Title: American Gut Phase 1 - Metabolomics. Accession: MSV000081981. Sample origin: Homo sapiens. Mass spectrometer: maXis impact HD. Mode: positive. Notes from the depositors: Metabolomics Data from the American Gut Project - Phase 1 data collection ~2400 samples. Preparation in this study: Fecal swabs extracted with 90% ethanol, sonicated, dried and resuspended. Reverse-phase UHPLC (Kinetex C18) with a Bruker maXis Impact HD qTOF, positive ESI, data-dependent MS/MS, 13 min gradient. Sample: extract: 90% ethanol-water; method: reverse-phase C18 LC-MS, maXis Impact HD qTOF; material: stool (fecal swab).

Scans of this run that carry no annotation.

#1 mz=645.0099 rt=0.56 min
strong (>30%): 169.9651 316.0167 321.8763 349.0021 388.0716 480.1895 485.8831 487.0988 496.0017 496.9322 511.9200 528.9969 542.9227 574.6652 598.5352 622.0460 627.0159 643.2297 643.2698
medium (5-30%): 422.9442 423.1312 429.1517

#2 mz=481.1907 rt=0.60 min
strong (>30%): 481.1890
medium (5-30%): 103.0363 179.1390 267.9616 278.9675 302.1508 325.0556 373.1962 392.1041 408.0210 410.7878 456.0445 462.9060 478.6846
weak (<5%): 212.9112 324.9767 462.1040

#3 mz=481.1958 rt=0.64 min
strong (>30%): 481.1891
medium (5-30%): 120.0791 149.0054 166.0861 194.0006 219.1042 270.9628 287.0810 312.1110 330.8618 349.2311 360.0064 385.1147 390.9643 405.7845 409.0700 420.7728 422.1067 431.1007 433.0394 439.0129 478.1778

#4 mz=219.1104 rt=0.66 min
strong (>30%): 217.1082 219.1110
medium (5-30%): 116.9215 136.9243 145.0281 158.1209 184.1008 194.9496 205.9405

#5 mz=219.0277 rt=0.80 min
strong (>30%): 202.1094 204.9672 217.1027
medium (5-30%): 177.0186

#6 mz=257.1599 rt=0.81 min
strong (>30%): 257.1610
medium (5-30%): 112.0799 114.0865 135.0124 152.1083 158.9276 170.1220 195.0595 197.1229 198.0334 198.1131 199.1163 199.9355 215.9215 216.9692 239.1497 241.1404

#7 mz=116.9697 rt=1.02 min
strong (>30%): 115.0587

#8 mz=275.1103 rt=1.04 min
strong (>30%): 275.1096
medium (5-30%): 84.0804 234.9570 259.1234 270.9320
weak (<5%): 177.0351 187.0024 215.1227 216.9664 220.0005 230.9530 231.0815 237.0630 238.0032 256.9886 260.1204 260.9195 262.0107

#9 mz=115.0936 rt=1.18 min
strong (>30%): 90.9459 95.0472

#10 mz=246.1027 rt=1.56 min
strong (>30%): 235.9597 246.1017
medium (5-30%): 84.9590 124.0848 192.9696 226.0522

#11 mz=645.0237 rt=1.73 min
strong (>30%): 330.9532 469.1852 558.8167 622.0261 645.0186
medium (5-30%): 114.9693 261.0147 313.7596 321.0844 340.9153 363.9535 386.8789 394.8033 426.7701 430.4351 473.9771 487.8568 495.5819 498.3131 558.8804 603.8325 641.4846

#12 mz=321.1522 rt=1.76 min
strong (>30%): 303.1414 321.1514
medium (5-30%): 84.9588 129.0710 171.1366 178.0915 202.0881 211.0079 212.9876 216.0920 218.0323 304.1439
weak (<5%): 98.0954 103.0392 107.0476 153.1050 245.8836 279.2277
